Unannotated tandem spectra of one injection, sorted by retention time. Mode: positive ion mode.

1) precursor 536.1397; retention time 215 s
Mass | INTENSITY
167.0360 | 6
177.0538 | 11
207.0650 | 10
208.0704 | 6
219.0179 | 8
273.0580 | 24
288.0855 | 100
289.0880 | 22
325.1045 | 6
536.1425 | 80

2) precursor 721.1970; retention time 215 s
Mass | INTENSITY
175.0393 | 10
207.0641 | 100
208.0656 | 10
369.1737 | 4
604.2949 | 4
699.3451 | 4
717.3666 | 17
718.2425 | 4
718.3709 | 21
719.3659 | 8

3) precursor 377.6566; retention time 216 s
Mass | INTENSITY
120.0788 | 2
306.1241 | 2
348.1495 | 2
354.1523 | 3
354.6561 | 6
362.6507 | 4
363.1525 | 2
368.6516 | 16
369.1519 | 5
377.6569 | 100

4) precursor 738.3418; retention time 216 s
Mass | INTENSITY
377.6599 | 16
378.1556 | 9
692.3453 | 5
708.3326 | 5
710.3396 | 5
720.3339 | 6
735.3363 | 12
735.8381 | 11
736.3612 | 22
738.3430 | 100

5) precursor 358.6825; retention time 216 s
Mass | INTENSITY
86.0956 | 47
87.1009 | 20
120.0790 | 100
121.0809 | 16
159.1191 | 20
254.1273 | 17
307.1123 | 16
333.1602 | 17
340.2051 | 17
341.1628 | 20

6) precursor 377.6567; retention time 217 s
Mass | INTENSITY
348.6517 | 1
354.1505 | 2
360.1484 | 2
362.6510 | 3
363.1591 | 4
363.6643 | 2
368.6507 | 13
369.1521 | 7
370.6670 | 2
377.6562 | 100

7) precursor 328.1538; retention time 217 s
Mass | INTENSITY
121.0665 | 18
145.0254 | 31
155.0846 | 12
177.0533 | 49
183.0855 | 11
239.0672 | 14
241.0036 | 11
271.0958 | 38
285.1057 | 12
328.1562 | 100

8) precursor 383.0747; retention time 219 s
Mass | INTENSITY
105.0317 | 100
106.0366 | 25
177.0550 | 25
207.0676 | 33
294.0753 | 23
304.0829 | 23
324.1121 | 22
340.8728 | 27
355.0847 | 24
383.0745 | 57

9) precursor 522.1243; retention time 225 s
Mass | INTENSITY
136.0778 | 4
267.0874 | 6
274.0705 | 100
275.0730 | 21
282.0698 | 5
395.4855 | 6
498.4980 | 11
507.5008 | 5
508.0052 | 6
522.1236 | 62

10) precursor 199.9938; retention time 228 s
Mass | INTENSITY
105.0129 | 13
140.9582 | 17
157.9585 | 16
158.9670 | 41
175.9716 | 20
176.0129 | 33
176.9766 | 100
188.9666 | 14
195.0023 | 17
199.9940 | 45

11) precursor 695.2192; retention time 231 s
Mass | INTENSITY
175.0363 | 23
177.0534 | 20
207.0635 | 33
328.1529 | 52
356.0934 | 15
374.1005 | 12
389.1211 | 100
390.1229 | 35
692.1797 | 12
695.2213 | 52

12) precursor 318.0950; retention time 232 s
Mass | INTENSITY
97.0311 | 6
98.9733 | 7
161.0278 | 6
214.0448 | 17
225.0759 | 10
257.0653 | 12
258.0717 | 8
285.0663 | 13
303.0733 | 30
318.0981 | 100

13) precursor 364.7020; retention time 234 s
Mass | INTENSITY
86.0948 | 100
87.0989 | 18
136.0737 | 13
167.0806 | 10
195.1125 | 7
227.1611 | 8
242.1187 | 9
332.1692 | 7
339.1599 | 14
340.1714 | 17

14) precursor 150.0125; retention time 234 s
Mass | INTENSITY
128.0212 | 9
131.0036 | 4
131.9986 | 6
137.0622 | 10
150.0128 | 100

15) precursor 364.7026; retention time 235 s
Mass | INTENSITY
86.0959 | 100
136.0758 | 18
167.0804 | 12
242.1097 | 18
273.1405 | 11
323.8676 | 12
339.1635 | 22
345.6643 | 13
354.1741 | 24
354.6784 | 12

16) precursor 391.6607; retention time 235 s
Mass | INTENSITY
145.0505 | 5
167.1151 | 7
197.0753 | 5
311.1165 | 6
324.6712 | 5
369.1181 | 5
378.1637 | 11
382.6613 | 11
383.1700 | 9
391.6608 | 100

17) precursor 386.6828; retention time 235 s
Mass | INTENSITY
369.1726 | 6
369.6730 | 3
375.1714 | 12
375.6743 | 5
376.6860 | 7
377.1783 | 8
384.1759 | 100
384.6788 | 44
385.1826 | 10
386.6778 | 4

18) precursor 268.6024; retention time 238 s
Mass | INTENSITY
149.0565 | 29
156.0919 | 18
177.0568 | 45
188.9722 | 18
200.9636 | 22
244.0565 | 100
244.0818 | 30
248.1276 | 43
251.9113 | 20
264.1420 | 18

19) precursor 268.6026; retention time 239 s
Mass | INTENSITY
85.0279 | 26
99.0580 | 26
115.0830 | 26
177.0243 | 28
198.9485 | 32
214.9477 | 28
234.0183 | 37
235.1435 | 38
244.0543 | 100
260.9582 | 29

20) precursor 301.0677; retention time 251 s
Mass | INTENSITY
94.9988 | 13
128.0700 | 26
147.0429 | 8
149.0938 | 9
161.0136 | 9
231.9317 | 8
236.1989 | 9
254.2015 | 11
286.0440 | 54
301.0711 | 100

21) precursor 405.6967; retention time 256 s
Mass | INTENSITY
130.0642 | 22
131.0656 | 4
353.6694 | 3
360.6792 | 3
402.6908 | 6
403.1242 | 4
403.1897 | 100
403.6901 | 37
404.1929 | 10
405.6997 | 6

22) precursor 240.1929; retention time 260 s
Mass | INTENSITY
131.0458 | 71
177.0394 | 100
189.0570 | 71
195.0350 | 71
198.0532 | 84
204.0579 | 65
219.9473 | 61
225.0726 | 81

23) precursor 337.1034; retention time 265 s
Mass | INTENSITY
240.8931 | 5
251.1087 | 9
261.0430 | 6
272.8836 | 5
276.8838 | 5
276.9300 | 6
308.9053 | 9
312.9107 | 10
333.4090 | 6
337.1075 | 100

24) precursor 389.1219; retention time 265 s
Mass | INTENSITY
165.0543 | 7
169.0091 | 11
197.0051 | 9
310.8814 | 8
331.0762 | 17
359.0746 | 41
360.0744 | 13
360.3767 | 7
374.0970 | 24
389.1258 | 100

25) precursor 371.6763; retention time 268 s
Mass | INTENSITY
177.0515 | 6
229.0901 | 5
307.1523 | 8
336.0440 | 6
349.6622 | 9
351.1792 | 5
357.6779 | 6
362.6720 | 8
363.1719 | 8
371.6747 | 100

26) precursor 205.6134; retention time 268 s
Mass | INTENSITY
134.0495 | 13
143.9947 | 20
171.7964 | 12
174.0339 | 15
185.0885 | 12
194.1065 | 100
196.1034 | 15
198.1862 | 13
203.0542 | 13
203.1087 | 80

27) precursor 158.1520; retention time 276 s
Mass | INTENSITY
106.9893 | 16
116.1075 | 7
124.9768 | 10
125.0025 | 38
133.9754 | 21
134.0863 | 10
142.9827 | 17
146.0704 | 16
153.0076 | 10
158.1537 | 100

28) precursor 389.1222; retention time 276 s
Mass | INTENSITY
231.9263 | 14
261.9146 | 11
272.8834 | 13
331.2007 | 15
338.8995 | 11
359.0745 | 44
360.0807 | 36
364.9196 | 14
374.1089 | 11
389.1251 | 100

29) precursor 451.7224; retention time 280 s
Mass | INTENSITY
180.0970 | 3
190.0647 | 3
235.0932 | 3
244.1004 | 3
270.1180 | 3
299.0490 | 3
302.1325 | 3
304.0959 | 3
370.8976 | 4
451.7256 | 100

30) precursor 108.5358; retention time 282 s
Mass | INTENSITY
87.0048 | 24
96.0057 | 8
98.5113 | 100
99.9464 | 4
100.3208 | 7

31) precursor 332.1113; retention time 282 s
Mass | INTENSITY
149.0592 | 6
257.0614 | 7
266.0771 | 6
269.9169 | 7
271.0816 | 6
274.0720 | 6
299.0745 | 13
317.0911 | 21
318.0894 | 6
332.1106 | 100

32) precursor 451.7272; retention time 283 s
Mass | INTENSITY
130.0625 | 4
346.1675 | 6
354.6656 | 3
381.1899 | 4
402.7021 | 12
409.6895 | 3
410.2069 | 4
437.7311 | 4
438.2298 | 8
451.7271 | 100

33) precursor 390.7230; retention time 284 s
Mass | INTENSITY
86.0940 | 100
159.0930 | 20
185.1254 | 20
200.0960 | 20
242.1446 | 22
256.1442 | 31
257.1530 | 24
284.1343 | 41
326.7011 | 34
355.2036 | 23

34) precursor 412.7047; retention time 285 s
Mass | INTENSITY
128.0497 | 3
130.0626 | 13
131.0673 | 5
388.9004 | 6
396.1974 | 4
409.6940 | 5
410.1972 | 100
410.6977 | 41
411.2006 | 7
412.7003 | 9

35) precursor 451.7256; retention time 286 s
Mass | INTENSITY
241.1401 | 5
273.0625 | 5
352.8665 | 5
353.6712 | 5
370.8884 | 8
388.8740 | 5
409.7020 | 6
434.3358 | 6
437.7289 | 11
451.7252 | 100

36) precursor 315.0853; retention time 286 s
Mass | INTENSITY
149.0571 | 15
169.0506 | 8
170.9587 | 6
254.0551 | 23
282.0470 | 29
283.0779 | 8
291.8928 | 10
299.9841 | 6
300.0632 | 22
315.0877 | 100

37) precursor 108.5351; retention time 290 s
Mass | INTENSITY
86.0062 | 85
87.0037 | 62
90.9392 | 50
96.0087 | 100
99.0083 | 62
104.0354 | 77

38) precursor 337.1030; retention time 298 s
Mass | INTENSITY
158.9279 | 8
167.0803 | 8
223.1019 | 7
224.1011 | 8
290.9083 | 13
294.1047 | 8
300.2974 | 8
308.9105 | 12
312.9196 | 10
337.1055 | 100

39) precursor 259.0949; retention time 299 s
Mass | INTENSITY
216.9314 | 8
217.0462 | 17
217.0792 | 9
227.0711 | 5
229.0497 | 21
234.9595 | 7
244.0722 | 5
252.9452 | 16
254.9474 | 6
259.0968 | 100

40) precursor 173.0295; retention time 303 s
Mass | INTENSITY
113.0651 | 7
124.0108 | 14
131.0027 | 10
132.0032 | 9
148.0220 | 10
149.0075 | 13
150.0147 | 100
151.0158 | 9
168.0212 | 9
169.0015 | 16

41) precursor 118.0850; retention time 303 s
Mass | INTENSITY
78.9949 | 5
97.0073 | 8
103.0163 | 7
118.0847 | 100

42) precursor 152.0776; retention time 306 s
Mass | INTENSITY
118.0446 | 18
127.9409 | 18
128.0160 | 28
129.0392 | 18
129.0603 | 22
134.0629 | 19
138.0494 | 19
138.0680 | 35
141.0724 | 15
152.0759 | 100

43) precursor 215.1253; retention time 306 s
Mass | INTENSITY
105.0340 | 20
105.0539 | 100
111.1176 | 13
121.0887 | 12
149.9378 | 18
170.0398 | 16
172.0518 | 15
189.0648 | 10
193.0570 | 12
205.0559 | 12

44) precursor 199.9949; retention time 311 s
Mass | INTENSITY
106.9913 | 14
158.0020 | 31
163.1438 | 11
175.9704 | 24
176.0461 | 10
176.9781 | 61
178.9820 | 11
182.8889 | 11
185.0468 | 28
199.9949 | 100

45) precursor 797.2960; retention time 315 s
Mass | INTENSITY
395.0748 | 5
395.1671 | 100
396.1722 | 16
425.1210 | 18
426.1216 | 5

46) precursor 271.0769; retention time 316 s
Mass | INTENSITY
151.1073 | 45
152.0614 | 75
176.9826 | 38
209.0407 | 38
210.0140 | 45
228.0367 | 42
233.0457 | 100
248.9983 | 47
249.0577 | 44
269.0768 | 47

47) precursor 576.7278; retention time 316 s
Mass | INTENSITY
130.0635 | 15
159.0875 | 3
187.0952 | 7
245.1364 | 3
484.2002 | 6
537.2092 | 16
538.2152 | 5
559.2770 | 4
569.7327 | 4
576.7277 | 100

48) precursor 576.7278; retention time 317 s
Mass | INTENSITY
187.0998 | 8
373.1799 | 8
467.1747 | 12
485.1815 | 13
486.1922 | 6
490.2228 | 6
527.2051 | 11
537.2115 | 100
538.2157 | 23
576.7328 | 42

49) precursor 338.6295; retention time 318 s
Mass | INTENSITY
98.9731 | 39
158.0109 | 74
176.0205 | 47
216.1113 | 72
234.0891 | 77
243.0978 | 49
252.1003 | 60
273.1059 | 43
313.0706 | 49
337.1034 | 100

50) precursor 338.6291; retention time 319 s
Mass | INTENSITY
98.9734 | 47
158.0128 | 71
176.0219 | 42
229.0991 | 32
234.0893 | 79
243.0920 | 48
252.1017 | 36
273.1047 | 29
282.1077 | 32
337.1004 | 100

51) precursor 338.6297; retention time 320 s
Mass | INTENSITY
111.1165 | 15
158.0100 | 10
216.1150 | 12
243.0674 | 11
243.0942 | 9
252.0920 | 9
259.0986 | 13
287.0497 | 9
304.1052 | 10
337.1041 | 100

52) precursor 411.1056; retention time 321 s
Mass | INTENSITY
308.9182 | 12
332.8546 | 11
368.8831 | 13
370.8720 | 23
388.8887 | 15
389.8894 | 17
391.3266 | 12
395.2851 | 13
409.1685 | 13
411.1056 | 100

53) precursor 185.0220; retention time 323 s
Mass | INTENSITY
95.0802 | 56
129.0642 | 46
133.9770 | 56
161.0348 | 100
163.0003 | 70
169.0607 | 87
172.9661 | 81
174.9271 | 65
178.9485 | 50
179.0703 | 54

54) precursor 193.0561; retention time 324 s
Mass | INTENSITY
115.0565 | 26
124.1226 | 23
128.0552 | 26
135.0479 | 55
155.0786 | 18
161.0368 | 68
168.0585 | 19
170.0412 | 66
179.0458 | 100
185.0550 | 51

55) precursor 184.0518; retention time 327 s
Mass | INTENSITY
113.9647 | 29
133.0423 | 39
152.0317 | 63
159.9700 | 64
161.0321 | 92
170.0402 | 100
171.0436 | 47
173.0439 | 32
179.0448 | 90
182.0517 | 51

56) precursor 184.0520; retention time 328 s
Mass | INTENSITY
84.9578 | 16
97.9747 | 13
142.0461 | 15
152.0314 | 32
159.9684 | 33
161.0349 | 100
170.0408 | 83
177.9781 | 26
179.0470 | 45
182.0517 | 38

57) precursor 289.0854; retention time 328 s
Mass | INTENSITY
175.0383 | 12
211.0694 | 12
229.0846 | 27
251.0697 | 7
257.0608 | 32
266.0685 | 76
266.2803 | 9
269.0775 | 15
275.0760 | 100
276.0775 | 11

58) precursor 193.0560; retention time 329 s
Mass | INTENSITY
151.0331 | 12
152.0306 | 24
157.0401 | 12
161.0336 | 90
170.0122 | 15
170.0390 | 100
170.1787 | 12
179.0429 | 47
185.9909 | 14
193.0568 | 24

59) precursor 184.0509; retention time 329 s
Mass | INTENSITY
141.9588 | 21
159.9634 | 26
161.0354 | 84
163.9794 | 20
165.0677 | 15
170.0398 | 100
171.0275 | 22
179.0408 | 35
182.0513 | 34
184.0549 | 23

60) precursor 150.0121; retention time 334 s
Mass | INTENSITY
79.9786 | 5
105.0270 | 7
110.0014 | 8
122.0187 | 9
128.0137 | 7
131.9996 | 15
133.0077 | 12
135.0661 | 14
144.0001 | 21
150.0128 | 100

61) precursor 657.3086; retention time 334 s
Mass | INTENSITY
169.0830 | 3
227.0888 | 5
227.1248 | 4
245.1411 | 3
267.1116 | 4
413.1765 | 18
414.1818 | 4
428.0008 | 2
453.2065 | 8
657.3082 | 100

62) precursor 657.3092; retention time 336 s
Mass | INTENSITY
227.0894 | 4
245.1355 | 4
267.1112 | 6
413.1752 | 10
414.1905 | 2
453.2083 | 10
454.2138 | 3
610.2983 | 2
619.3032 | 2
657.3129 | 100

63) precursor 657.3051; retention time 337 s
Mass | INTENSITY
187.0952 | 4
227.0869 | 5
245.1369 | 5
337.1295 | 3
378.8354 | 4
413.1792 | 20
414.1852 | 3
453.2079 | 6
454.2093 | 4
657.3105 | 100

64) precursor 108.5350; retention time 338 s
Mass | INTENSITY
77.9978 | 61
86.0223 | 61
87.0067 | 57
94.9989 | 59
95.0306 | 80
96.0001 | 41
96.0846 | 31
99.0110 | 100
103.9966 | 61
104.0339 | 67

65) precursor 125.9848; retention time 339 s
Mass | INTENSITY
84.9573 | 100
102.9688 | 7
111.9162 | 5
120.0391 | 9

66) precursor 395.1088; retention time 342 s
Mass | INTENSITY
177.0538 | 12
251.8916 | 10
293.9052 | 11
311.0287 | 12
311.8909 | 11
326.7609 | 13
349.8885 | 12
365.0660 | 44
366.0621 | 15
395.1108 | 100

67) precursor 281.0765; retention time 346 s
Mass | INTENSITY
98.9926 | 6
135.0935 | 6
136.0850 | 9
154.9599 | 6
193.9353 | 8
202.9467 | 5
233.0127 | 8
271.7072 | 6
272.9167 | 6
281.0790 | 100

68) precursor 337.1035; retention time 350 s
Mass | INTENSITY
235.9320 | 8
250.9288 | 15
270.8836 | 7
272.8856 | 12
273.1036 | 7
284.0535 | 11
294.9144 | 21
308.8391 | 11
310.9149 | 10
337.1021 | 100

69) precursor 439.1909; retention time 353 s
Mass | INTENSITY
230.9221 | 6
237.0557 | 6
277.1418 | 10
300.8952 | 6
341.8915 | 6
361.1505 | 7
368.8679 | 12
373.0011 | 7
412.3485 | 6
439.1890 | 100

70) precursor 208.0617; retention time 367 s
Mass | INTENSITY
167.0149 | 23
176.0406 | 28
184.9698 | 27
185.0213 | 15
185.0440 | 79
194.0464 | 19
199.0580 | 26
204.9798 | 15
206.0567 | 38
208.0626 | 100

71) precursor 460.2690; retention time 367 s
Mass | INTENSITY
119.0834 | 100
120.0879 | 13
135.0795 | 32
281.1311 | 10
293.8216 | 10
323.0453 | 10
399.0902 | 10
415.2117 | 81
416.2065 | 14
460.2660 | 75

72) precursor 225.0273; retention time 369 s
Mass | INTENSITY
90.9766 | 16
141.0132 | 100
142.0177 | 18
202.0107 | 50
207.9837 | 20
211.0156 | 89
212.0142 | 25
212.0732 | 15
214.0183 | 75
223.0249 | 33

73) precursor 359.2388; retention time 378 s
Mass | INTENSITY
101.0673 | 6
263.9104 | 6
271.0672 | 8
291.0312 | 6
299.9039 | 8
300.8998 | 6
302.0371 | 9
338.8839 | 10
348.6978 | 6
359.2384 | 100

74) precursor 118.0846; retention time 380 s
Mass | INTENSITY
74.9289 | 9
96.9940 | 9
112.0137 | 11
114.9770 | 9
118.0843 | 100

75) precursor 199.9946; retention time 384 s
Mass | INTENSITY
107.0497 | 14
124.9825 | 12
149.0075 | 14
176.0126 | 20
176.9817 | 32
178.9870 | 16
181.9525 | 14
185.0538 | 18
194.9960 | 17
199.9953 | 100

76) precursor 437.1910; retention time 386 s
Mass | INTENSITY
134.0140 | 16
248.0844 | 16
290.8965 | 18
324.8841 | 17
336.1478 | 24
370.2214 | 25
371.1755 | 21
385.0667 | 19
396.0531 | 17
437.1924 | 100

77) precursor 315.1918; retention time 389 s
Mass | INTENSITY
87.0548 | 7
149.0566 | 32
155.1107 | 8
167.1497 | 7
201.0988 | 9
203.0131 | 9
259.0996 | 8
291.2589 | 8
293.0861 | 8
315.1941 | 100

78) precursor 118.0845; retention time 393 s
Mass | INTENSITY
76.9311 | 5
118.0844 | 100

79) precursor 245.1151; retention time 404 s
Mass | INTENSITY
131.0540 | 11
149.0564 | 13
161.9839 | 10
170.0802 | 9
176.0404 | 11
177.1027 | 10
198.9825 | 13
233.0876 | 11
238.9138 | 11
245.1186 | 100

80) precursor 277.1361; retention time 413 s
Mass | INTENSITY
149.0131 | 15
156.0332 | 20
188.9715 | 13
191.9737 | 11
196.0975 | 15
216.9685 | 14
229.9990 | 22
234.9465 | 40
257.9665 | 11
277.1345 | 100

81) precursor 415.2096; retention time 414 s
Mass | INTENSITY
131.0730 | 30
133.0629 | 100
191.9124 | 13
218.0828 | 14
281.1344 | 76
320.8808 | 14
338.8644 | 15
364.8617 | 20
367.1788 | 41
389.8861 | 21

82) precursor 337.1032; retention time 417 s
Mass | INTENSITY
268.0722 | 9
278.9544 | 10
290.0833 | 12
312.0751 | 11
315.6878 | 9
315.8417 | 9
328.8814 | 8
328.9337 | 14
335.0111 | 8
337.1049 | 100

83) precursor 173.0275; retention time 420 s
Mass | INTENSITY
122.0179 | 13
125.9846 | 7
130.0386 | 9
131.9974 | 9
141.9589 | 9
148.9745 | 9
149.9380 | 8
150.0134 | 100
151.0034 | 9
156.9588 | 7

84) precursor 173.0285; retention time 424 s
Mass | INTENSITY
118.9404 | 4
131.9281 | 9
131.9971 | 6
149.0207 | 9
150.0137 | 100
150.9834 | 10
155.9751 | 6
156.0307 | 7
170.0313 | 9
170.9058 | 7

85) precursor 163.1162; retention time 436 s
Mass | INTENSITY
118.0128 | 3
121.0714 | 3
121.0879 | 10
141.0857 | 11
142.9801 | 4
147.0771 | 4
148.0731 | 6
149.1151 | 7
161.0159 | 3
163.1158 | 100

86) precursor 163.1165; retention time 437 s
Mass | INTENSITY
106.0634 | 2
116.9658 | 2
120.9034 | 2
121.0875 | 4
141.0849 | 7
142.0401 | 3
148.0772 | 5
149.1005 | 13
149.1185 | 6
163.1166 | 100

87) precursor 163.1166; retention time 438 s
Mass | INTENSITY
83.0130 | 3
121.0867 | 8
127.0694 | 3
134.0965 | 3
135.0858 | 7
137.1627 | 3
141.0876 | 15
149.1182 | 3
151.1773 | 4
163.1155 | 100

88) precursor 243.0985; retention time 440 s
Mass | INTENSITY
95.0814 | 22
165.0686 | 23
187.0459 | 28
187.1146 | 27
189.0524 | 42
218.9509 | 47
222.9207 | 31
223.9228 | 35
226.2038 | 32
243.0998 | 100

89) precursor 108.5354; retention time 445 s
Mass | INTENSITY
77.9979 | 13
87.0041 | 100
88.0236 | 13
96.0090 | 26
97.0052 | 10
98.0160 | 15
99.9182 | 10
103.9951 | 13
105.0166 | 11
107.0196 | 11

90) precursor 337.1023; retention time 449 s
Mass | INTENSITY
230.9053 | 65
272.8780 | 60
290.8934 | 100
291.2078 | 75
295.0446 | 65
304.9160 | 78
304.9572 | 60
312.9246 | 90
335.1677 | 68
335.2571 | 95

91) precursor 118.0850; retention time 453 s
Mass | INTENSITY
116.9695 | 6
117.0533 | 5
117.9581 | 4
118.0851 | 100
118.1195 | 12

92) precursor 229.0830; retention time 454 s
Mass | INTENSITY
139.0543 | 5
145.9527 | 5
153.9511 | 5
158.0618 | 4
159.0411 | 10
165.0718 | 4
175.0390 | 5
185.0611 | 5
214.0621 | 7
229.0839 | 100

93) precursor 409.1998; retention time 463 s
Mass | INTENSITY
153.0145 | 47
172.9488 | 19
190.9651 | 31
201.0534 | 18
218.9555 | 28
335.1176 | 27
341.1373 | 16
353.1339 | 57
388.8925 | 17
409.2022 | 100

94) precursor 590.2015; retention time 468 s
Mass | INTENSITY
268.0612 | 7
274.0775 | 6
276.2008 | 7
282.0742 | 7
322.1141 | 8
324.1246 | 10
338.0983 | 15
544.1618 | 12
560.1608 | 9
590.1980 | 100

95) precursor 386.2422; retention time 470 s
Mass | INTENSITY
120.9633 | 13
194.0172 | 6
233.0948 | 7
252.9190 | 9
282.9350 | 5
345.2143 | 100
346.2171 | 8
362.0945 | 5
363.2323 | 12
386.2389 | 6

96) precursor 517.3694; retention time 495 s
Mass | INTENSITY
349.8769 | 5
389.9078 | 5
397.8748 | 5
415.8310 | 6
447.9573 | 7
477.8264 | 6
480.3733 | 5
507.5049 | 6
514.2231 | 5
517.3689 | 100

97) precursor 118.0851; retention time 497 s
Mass | INTENSITY
116.9723 | 4
117.9323 | 4
117.9573 | 14
118.0318 | 5
118.0856 | 100

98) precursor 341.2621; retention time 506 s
Mass | INTENSITY
145.0070 | 8
248.9224 | 8
250.9125 | 8
250.9772 | 8
251.8993 | 12
309.0351 | 9
319.9781 | 8
329.8836 | 8
338.8911 | 8
341.2631 | 100

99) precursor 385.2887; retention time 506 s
Mass | INTENSITY
187.0813 | 7
221.0693 | 7
297.0136 | 6
331.0826 | 7
335.3398 | 6
341.8561 | 10
352.8693 | 8
354.2895 | 9
359.0345 | 6
385.2895 | 100

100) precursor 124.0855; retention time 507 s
Mass | INTENSITY
81.0139 | 6
82.0529 | 6
84.9568 | 2
100.0310 | 6
107.0601 | 8
115.9690 | 10
124.0852 | 100

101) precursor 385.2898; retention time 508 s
Mass | INTENSITY
135.0845 | 11
154.9537 | 16
299.9029 | 11
306.9052 | 11
309.9075 | 11
324.9749 | 12
329.8835 | 11
339.0323 | 15
364.8598 | 13
385.2917 | 100

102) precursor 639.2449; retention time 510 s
Mass | INTENSITY
465.1893 | 8
466.2004 | 8
480.2137 | 11
517.2213 | 8
552.2397 | 12
579.2242 | 14
579.7405 | 6
580.2190 | 13
622.2436 | 7
639.2479 | 100

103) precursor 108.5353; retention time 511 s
Mass | INTENSITY
78.0003 | 52
87.0031 | 100
96.0066 | 92
98.0126 | 53

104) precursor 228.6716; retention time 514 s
Mass | INTENSITY
131.0487 | 28
140.0958 | 18
149.0699 | 18
158.0467 | 21
172.0023 | 23
181.9491 | 19
186.9521 | 23
193.1293 | 18
204.9683 | 25
207.1413 | 100

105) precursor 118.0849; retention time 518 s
Mass | INTENSITY
103.9559 | 9
113.9579 | 4
118.0852 | 100

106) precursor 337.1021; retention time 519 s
Mass | INTENSITY
249.9386 | 12
273.8684 | 12
279.9925 | 10
290.8952 | 14
302.8483 | 10
302.8987 | 12
308.9018 | 29
315.3384 | 10
328.9052 | 10
337.1051 | 100

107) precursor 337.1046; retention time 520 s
Mass | INTENSITY
208.0584 | 11
276.9353 | 10
292.3517 | 11
299.8348 | 11
308.9102 | 19
310.2283 | 11
316.8805 | 12
320.8088 | 11
321.8853 | 12
337.1011 | 100

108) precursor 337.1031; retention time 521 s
Mass | INTENSITY
259.0999 | 7
272.1091 | 9
272.9319 | 9
279.1821 | 8
293.2111 | 9
308.0778 | 15
308.8980 | 13
318.7214 | 8
327.9003 | 10
337.1013 | 100

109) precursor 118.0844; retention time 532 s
Mass | INTENSITY
76.9303 | 11
118.0839 | 100

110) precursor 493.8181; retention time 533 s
Mass | INTENSITY
224.9432 | 2
244.0977 | 2
324.3937 | 2
325.8833 | 2
378.0934 | 2
435.8565 | 3
460.3342 | 2
479.8236 | 7
486.4401 | 2
493.8202 | 100

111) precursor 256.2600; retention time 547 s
Mass | INTENSITY
131.0465 | 16
189.0502 | 13
198.1100 | 12
233.9315 | 15
234.8925 | 10
234.9361 | 14
248.9390 | 14
250.9291 | 11
252.9507 | 16
256.2621 | 100

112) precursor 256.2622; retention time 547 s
Mass | INTENSITY
84.9590 | 6
123.0778 | 5
168.9973 | 5
194.9421 | 4
201.0518 | 5
205.0474 | 6
229.0462 | 7
241.9254 | 4
252.9474 | 11
256.2644 | 100

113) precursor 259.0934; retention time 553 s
Mass | INTENSITY
189.0506 | 11
201.0501 | 10
203.1040 | 8
227.0679 | 11
229.0503 | 11
231.0602 | 10
234.9325 | 11
248.9466 | 8
252.9474 | 22
259.0941 | 100

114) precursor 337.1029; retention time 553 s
Mass | INTENSITY
171.0723 | 12
182.9128 | 11
268.9169 | 13
278.9253 | 13
291.8015 | 13
292.0008 | 12
294.8911 | 12
308.9062 | 14
326.3973 | 15
337.1066 | 100

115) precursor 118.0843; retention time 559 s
Mass | INTENSITY
98.9841 | 7
118.0858 | 100

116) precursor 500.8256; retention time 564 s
Mass | INTENSITY
209.1651 | 3
275.1592 | 4
297.6947 | 4
298.1997 | 4
317.2035 | 7
378.7385 | 3
430.7931 | 3
444.2847 | 3
492.3230 | 3
500.8284 | 100

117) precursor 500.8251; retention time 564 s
Mass | INTENSITY
234.1259 | 1
261.1618 | 1
275.1676 | 2
364.4428 | 1
373.7464 | 1
374.2506 | 2
386.7296 | 1
420.0832 | 1
486.8310 | 1
500.8286 | 100

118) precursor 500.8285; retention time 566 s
Mass | INTENSITY
241.1544 | 2
322.2001 | 2
331.7004 | 2
378.7368 | 2
401.7774 | 2
430.2886 | 2
435.2815 | 2
487.3281 | 1
493.3496 | 2
500.8273 | 100

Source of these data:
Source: Citrus sinensis
Acquired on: maXis 4G
Preparation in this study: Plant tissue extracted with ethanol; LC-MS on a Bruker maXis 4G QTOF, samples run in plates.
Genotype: rootstock: Sour Orange
Material: Roots
Health: Sick
Hlb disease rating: 3
Strain: Parson Brown
Title: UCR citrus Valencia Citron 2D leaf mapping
